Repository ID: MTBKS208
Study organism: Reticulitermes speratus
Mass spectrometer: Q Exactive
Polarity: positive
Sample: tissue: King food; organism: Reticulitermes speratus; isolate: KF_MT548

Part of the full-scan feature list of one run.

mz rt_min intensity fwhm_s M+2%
322.8680 29.16 6.7e4 272 -
270.8547 29.16 5.5e4 203 -
254.8812 29.16 5.4e4 137 -
304.3174 29.16 4.4e4 36 -
304.2023 29.16 3.8e4 20 -
324.8638 29.19 2.5e4 81 -
457.8618 29.19 2.3e4 14 -
462.1740 29.22 9.2e4 9 -
399.3468 29.22 2.7e4 79 -
329.9016 29.22 2.1e4 43 -
593.0833 29.25 1.1e5 9 -
304.3071 29.25 9.4e4 40 -
287.2383 29.25 7.0e4 2487 -
401.2620 29.25 4.9e4 8 -
511.8295 29.25 4.7e4 31 -
401.0749 29.25 4.2e4 9 -
438.3790 29.25 2.6e4 41 -
281.0492 29.25 2.5e4 13 -
369.8425 29.25 2.1e4 22 -
553.2902 29.28 8.2e4 8 -
445.7897 29.28 8.1e4 15 -
423.2749 29.28 7.1e4 17 -
447.3205 29.28 6.8e4 8 -
533.3405 29.28 3.3e4 26 -
250.9998 29.28 3.2e4 24 -
425.3627 29.28 2.9e4 38 -
251.1642 29.28 2.4e4 58 -
276.1210 29.28 2.3e4 60 -
478.1779 29.28 2.1e4 37 -
307.1894 29.32 8.4e4 9 -
478.3887 29.32 8.0e4 8 -
510.3547 29.32 6.8e4 9 -
464.3727 29.32 4.1e4 8 -
698.2552 29.32 3.0e4 17 -
255.1954 29.32 2.3e4 73 -
274.1590 29.32 2.1e4 34 -
225.1847 29.32 2.1e4 26 -
489.8163 29.35 6.5e4 29 -
614.4837 29.35 3.3e4 26 -
379.2490 29.35 3.0e4 41 -
244.1544 29.35 2.2e4 68 -
269.1749 29.35 2.1e4 40 -
854.4949 29.38 3.3e4 15 -
287.1859 29.41 3.0e4 116 -
287.1718 29.41 2.5e4 72 -
304.2981 29.43 7.6e4 9 -
697.5259 29.43 4.5e4 13 -
304.2818 29.43 4.3e4 33 -
388.2541 29.43 2.6e4 208 -
422.2902 29.43 2.3e4 314 -
318.1914 29.43 2.2e4 18 -
494.8105 29.46 5.8e4 9 -
713.4995 29.46 3.6e4 11 -
870.4682 29.46 2.5e4 20 -
490.3178 29.46 2.3e4 57 -
368.3524 29.50 2.9e4 11 -
304.3183 29.53 3.6e4 25 -
362.9909 29.56 1.1e5 15 -
364.9862 29.56 4.8e4 10 -
226.0121 29.56 3.0e4 17 -
281.0998 29.56 2.7e4 71 -
449.3600 29.56 2.6e4 20 -
287.2083 29.59 4.3e4 15 -
537.3131 29.62 2.8e4 7 -
390.8557 29.68 2.6e4 66 -
281.1656 29.68 2.2e4 151 -
335.8449 29.68 2.2e4 163 -
344.2275 29.68 2.1e4 46 -
408.7870 29.70 9.7e4 10 -
494.8113 29.70 9.6e4 5 -
626.7769 29.70 6.7e4 10 -
392.9937 29.70 5.7e4 9 -
350.9463 29.70 4.8e4 10 -
373.9630 29.70 3.9e4 23 -
428.8176 29.70 3.5e4 13 -
422.8037 29.70 2.8e4 35 -
410.8114 29.70 2.5e4 19 -
465.8021 29.70 2.3e4 47 -
626.2153 29.73 7.9e4 9 -
287.2431 29.73 2.6e4 16 -
808.5127 29.77 7.2e4 15 -
304.1788 29.77 4.2e4 22 -
304.3023 29.80 1.1e5 15 -
304.2718 29.80 9.8e4 198 -
338.8418 29.86 6.6e4 388 -
304.1934 29.89 9.7e4 52 -
468.3045 29.89 2.4e4 21 -
319.8722 29.89 2.3e4 83 -
340.3576 29.92 2.7e4 10 -
316.2845 29.92 2.2e4 18 -
236.1725 29.92 2.2e4 68 -
304.2770 29.94 4.6e4 50 -
655.4580 29.97 4.0e4 11 -
381.8401 29.97 3.8e4 60 -
304.1985 30.00 7.6e4 19 -
639.4842 30.00 4.4e4 9 -
533.3410 30.00 3.2e4 62 -
337.8599 30.00 2.6e4 26 -
323.9576 30.03 2.1e4 35 -
304.2028 30.05 2.8e4 14 -
698.2561 30.05 2.6e4 48 -
343.1646 30.07 2.2e4 164 -
304.1941 30.15 8.8e4 39 -
626.2352 30.15 2.2e4 43 -
304.2924 30.18 4.0e4 17 -
304.3071 30.21 7.6e4 39 -
468.3047 30.21 2.2e4 65 -
446.2912 30.23 2.3e4 23 -
304.3232 30.23 2.2e4 28 -
304.2981 30.30 7.0e4 16 -
305.2688 30.33 3.4e4 60 -
260.1492 30.33 2.2e4 51 -
378.9006 30.33 2.2e4 150 -
325.9820 30.35 2.4e4 116 -
304.1868 30.38 8.1e4 16 -
304.2248 30.38 5.0e4 103 -
516.4262 30.41 3.3e4 8 -
378.9779 30.44 5.5e4 8 -
572.4887 30.44 3.3e4 9 -
531.4081 30.47 4.4e4 9 -
488.7919 30.47 2.8e4 85 -
379.2492 30.50 2.8e4 76 -
305.2324 30.55 4.9e4 159 -
304.2769 30.58 6.3e4 82 -
285.1543 30.58 2.2e4 59 -
239.1278 30.60 2.5e4 36 -
730.5386 30.63 6.1e4 10 -
265.2161 30.63 2.2e4 96 -
304.3120 30.71 1.1e5 11 -
304.2820 30.71 4.0e4 71 -
287.2083 30.71 3.1e4 16 -
420.8038 30.71 2.6e4 77 -
287.2783 30.71 2.4e4 14 -
287.1666 30.71 2.3e4 18 -
465.8018 30.75 2.3e4 39 -
340.8381 30.77 2.9e4 22 -
304.2871 30.80 2.9e4 44 -
276.1210 30.80 2.4e4 25 -
422.8036 30.84 2.5e4 55 -
852.5605 30.84 2.4e4 11 -
281.2473 30.86 2.3e4 132 -
344.2275 30.86 2.3e4 37 -
389.1119 30.89 2.1e4 37 -
304.3183 30.92 2.4e4 27 -
659.2719 30.98 2.2e4 22 -
393.0655 31.00 1.1e5 12 -
243.0427 31.00 5.8e4 7 -
359.9469 31.00 5.0e4 12 -
226.0121 31.00 4.1e4 10 -
359.9932 31.00 3.8e4 12 -
245.0432 31.00 2.4e4 7 -
378.0202 31.00 2.2e4 17 -
923.5049 31.03 6.4e4 11 -
945.4861 31.03 3.2e4 9 -
490.3177 31.03 2.3e4 64 -
907.5315 31.06 7.0e4 11 -
668.4788 31.06 5.1e4 25 -
304.2970 31.09 5.9e4 20 -
640.5875 31.12 3.9e4 10 -
780.5541 31.14 3.4e4 10 -
392.9937 31.17 6.5e4 6 -
883.5317 31.17 3.3e4 8 -
263.0514 31.17 2.2e4 22 -
304.1922 31.19 8.1e4 33 -
790.2478 31.19 4.2e4 11 -
899.5049 31.19 3.4e4 8 -
343.8767 31.19 2.1e4 61 -
723.5418 31.23 3.1e4 13 -
374.3266 31.23 2.2e4 127 -
304.2820 31.28 3.3e4 12 -
416.3735 31.28 2.4e4 69 -
669.4818 31.31 2.8e4 27 -
689.4084 31.31 2.1e4 20 -
756.5543 31.34 7.0e4 13 -
670.4750 31.34 4.0e4 10 -
854.4918 31.40 2.6e4 16 -
295.9566 31.42 7.6e4 995 -
870.4671 31.42 5.8e4 12 -
886.4397 31.42 2.6e4 12 -
848.4840 31.45 1.0e5 14 29
666.6043 31.45 2.2e4 7 -
304.3133 31.47 5.6e4 38 -
321.1669 31.50 2.1e4 134 -
304.3028 31.55 8.6e4 20 -
304.1990 31.55 8.3e4 12 -
287.2715 31.55 2.1e4 35 -
304.1857 31.57 5.6e4 12 -
786.5293 31.57 4.2e4 13 -
447.1172 31.60 2.3e4 30 -
385.8168 31.63 2.9e4 71 -
284.2951 31.63 2.4e4 172 -
359.8508 31.63 2.4e4 113 -
230.1237 31.66 4.4e4 536 -
641.4514 31.69 2.4e4 20 -
642.4449 31.72 2.6e4 21 -
763.2188 31.72 2.5e4 130 -
301.2014 31.72 2.2e4 65 -
318.1914 31.72 2.1e4 89 -
304.3073 31.75 8.7e4 14 -
643.5178 31.78 6.6e4 13 -
